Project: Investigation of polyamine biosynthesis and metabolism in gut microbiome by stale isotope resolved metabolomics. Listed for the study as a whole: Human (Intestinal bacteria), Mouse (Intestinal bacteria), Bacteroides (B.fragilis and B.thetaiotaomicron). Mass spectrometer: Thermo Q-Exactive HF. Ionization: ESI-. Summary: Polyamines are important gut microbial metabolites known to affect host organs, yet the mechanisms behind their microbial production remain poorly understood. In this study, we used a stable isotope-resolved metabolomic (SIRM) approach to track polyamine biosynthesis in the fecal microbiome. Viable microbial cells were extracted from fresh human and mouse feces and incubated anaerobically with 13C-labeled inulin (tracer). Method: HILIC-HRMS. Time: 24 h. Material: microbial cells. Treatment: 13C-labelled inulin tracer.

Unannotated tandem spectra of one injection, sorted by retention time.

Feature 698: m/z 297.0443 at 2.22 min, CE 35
```text
149.007 / 97
150.007 / 8
223.026 / 5
264.982 / 52
265.982 / 11
281.013 / 28
282.014 / 5
282.993 / 9
297.045 / 100
```

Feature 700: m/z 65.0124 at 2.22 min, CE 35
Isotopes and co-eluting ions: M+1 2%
```text
63.990 / 1
64.005 / 1
65.012 / 100
```

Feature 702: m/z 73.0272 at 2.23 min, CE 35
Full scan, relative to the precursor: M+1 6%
```text
57.991 / 1
73.027 / 100
```

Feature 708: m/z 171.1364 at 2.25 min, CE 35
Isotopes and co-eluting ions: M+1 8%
```text
78.957 / 36
96.967 / 3
127.074 / 8
128.015 / 2
128.033 / 9
171.136 / 100
```

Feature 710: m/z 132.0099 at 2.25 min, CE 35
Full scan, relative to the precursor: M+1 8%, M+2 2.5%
```text
53.999 / 4
71.011 / 18
72.991 / 8
73.027 / 16
75.006 / 4
75.043 / 5
85.064 / 10
85.081 / 5
87.007 / 25
87.043 / 5
87.916 / 5
88.038 / 8
99.006 / 9
115.919 / 7
132.010 / 100
```

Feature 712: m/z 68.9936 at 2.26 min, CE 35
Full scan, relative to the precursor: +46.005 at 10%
```text
58.062 / 1
68.994 / 100
```

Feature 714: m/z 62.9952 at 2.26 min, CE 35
```text
61.986 / 100
62.995 / 8
```

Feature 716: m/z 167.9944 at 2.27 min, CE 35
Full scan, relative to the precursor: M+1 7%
```text
68.994 / 100
```

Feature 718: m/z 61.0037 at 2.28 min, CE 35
```text
60.991 / 100
```

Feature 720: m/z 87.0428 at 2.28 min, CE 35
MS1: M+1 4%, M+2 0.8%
```text
87.043 / 100
```

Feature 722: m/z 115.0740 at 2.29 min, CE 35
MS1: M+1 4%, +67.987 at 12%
```text
59.012 / 1
71.012 / 14
74.022 / 1
83.012 / 20
115.074 / 100
```

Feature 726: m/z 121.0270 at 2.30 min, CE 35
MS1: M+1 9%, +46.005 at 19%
```text
93.032 / 100
94.036 / 6
121.027 / 41
```

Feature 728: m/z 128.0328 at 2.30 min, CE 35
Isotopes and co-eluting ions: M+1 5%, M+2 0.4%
```text
82.028 / 2
84.043 / 1
128.033 / 100
```

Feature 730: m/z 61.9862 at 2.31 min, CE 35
```text
60.991 / 100
61.986 / 57
```

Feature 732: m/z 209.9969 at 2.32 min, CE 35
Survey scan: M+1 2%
```text
64.942 / 5
68.994 / 32
78.957 / 5
79.955 / 6
104.993 / 23
108.906 / 5
142.990 / 6
166.052 / 100
166.991 / 9
167.042 / 6
167.080 / 5
167.142 / 5
170.985 / 8
```

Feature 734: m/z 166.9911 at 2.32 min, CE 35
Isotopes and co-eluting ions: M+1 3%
```text
68.994 / 100
166.991 / 9
```

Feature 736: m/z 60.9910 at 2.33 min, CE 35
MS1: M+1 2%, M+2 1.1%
```text
60.991 / 100
```

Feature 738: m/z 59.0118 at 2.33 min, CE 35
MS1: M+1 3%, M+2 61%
```text
57.974 / 1
59.012 / 100
```

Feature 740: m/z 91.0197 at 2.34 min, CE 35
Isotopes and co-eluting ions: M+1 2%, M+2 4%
```text
59.965 / 4
74.989 / 100
75.960 / 5
91.020 / 28
```

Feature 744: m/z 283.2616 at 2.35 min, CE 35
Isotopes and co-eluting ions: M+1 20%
```text
283.197 / 1
283.262 / 100
```

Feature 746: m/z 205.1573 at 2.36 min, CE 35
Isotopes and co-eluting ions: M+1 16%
```text
74.022 / 1
131.044 / 3
161.054 / 1
166.052 / 1
189.126 / 1
205.157 / 100
```

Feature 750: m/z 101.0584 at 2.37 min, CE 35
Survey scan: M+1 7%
```text
56.994 / 20
60.991 / 10
99.272 / 1
101.058 / 100
```

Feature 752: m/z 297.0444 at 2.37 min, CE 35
```text
149.007 / 100
150.007 / 7
223.026 / 6
264.982 / 52
265.983 / 11
281.013 / 30
282.014 / 5
282.992 / 9
297.044 / 99
```

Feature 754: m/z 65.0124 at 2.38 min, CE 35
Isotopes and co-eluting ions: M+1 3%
```text
63.991 / 1
64.004 / 1
65.012 / 100
```

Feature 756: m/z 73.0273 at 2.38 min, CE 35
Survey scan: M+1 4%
```text
57.991 / 1
64.081 / 1
67.951 / 1
73.027 / 100
```

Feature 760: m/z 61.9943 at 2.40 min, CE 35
```text
60.991 / 100
61.018 / 1
61.986 / 68
```

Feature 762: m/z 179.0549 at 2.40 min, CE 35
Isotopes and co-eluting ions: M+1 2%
```text
60.034 / 56
61.018 / 22
73.018 / 5
74.022 / 7
90.045 / 66
91.048 / 100
100.001 / 6
117.027 / 28
117.055 / 7
118.011 / 24
134.062 / 30
135.065 / 12
161.044 / 11
179.055 / 47
```

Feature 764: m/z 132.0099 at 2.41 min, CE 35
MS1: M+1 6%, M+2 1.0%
```text
60.034 / 7
71.011 / 17
73.027 / 16
87.007 / 7
87.042 / 6
88.038 / 21
115.918 / 9
132.010 / 100
```

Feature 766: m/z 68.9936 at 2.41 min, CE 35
```text
50.002 / 1
68.994 / 100
```

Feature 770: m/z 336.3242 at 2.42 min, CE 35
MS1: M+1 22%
```text
58.028 / 8
78.956 / 1
336.324 / 100
```

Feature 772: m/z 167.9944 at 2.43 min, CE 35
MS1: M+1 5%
```text
68.994 / 100
```

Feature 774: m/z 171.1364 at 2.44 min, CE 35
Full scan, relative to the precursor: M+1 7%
```text
78.957 / 42
96.967 / 3
127.074 / 7
128.033 / 6
171.137 / 100
```

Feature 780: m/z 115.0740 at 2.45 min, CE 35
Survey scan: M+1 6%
```text
71.012 / 15
71.048 / 2
72.043 / 2
83.012 / 26
98.022 / 4
115.074 / 100
```

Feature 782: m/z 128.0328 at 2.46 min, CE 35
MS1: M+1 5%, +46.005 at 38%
```text
82.027 / 2
85.027 / 1
104.943 / 1
128.033 / 100
```

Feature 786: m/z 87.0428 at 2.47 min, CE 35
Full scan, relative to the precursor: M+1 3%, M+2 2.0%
```text
54.756 / 1
87.043 / 100
```

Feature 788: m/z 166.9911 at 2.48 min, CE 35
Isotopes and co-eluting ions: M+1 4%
```text
68.994 / 100
166.991 / 5
```

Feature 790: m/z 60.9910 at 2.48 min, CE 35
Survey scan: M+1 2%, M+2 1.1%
```text
60.991 / 100
61.018 / 1
```

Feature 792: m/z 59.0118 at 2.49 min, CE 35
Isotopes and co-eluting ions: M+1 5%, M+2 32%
```text
59.012 / 100
```

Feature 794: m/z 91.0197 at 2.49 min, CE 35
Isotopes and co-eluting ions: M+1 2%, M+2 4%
```text
59.965 / 4
74.989 / 100
75.960 / 5
91.020 / 27
```

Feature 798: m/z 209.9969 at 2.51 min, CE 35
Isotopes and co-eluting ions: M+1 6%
```text
68.994 / 72
79.955 / 10
92.962 / 8
104.993 / 18
142.991 / 11
166.052 / 100
166.991 / 33
170.032 / 9
170.984 / 11
```
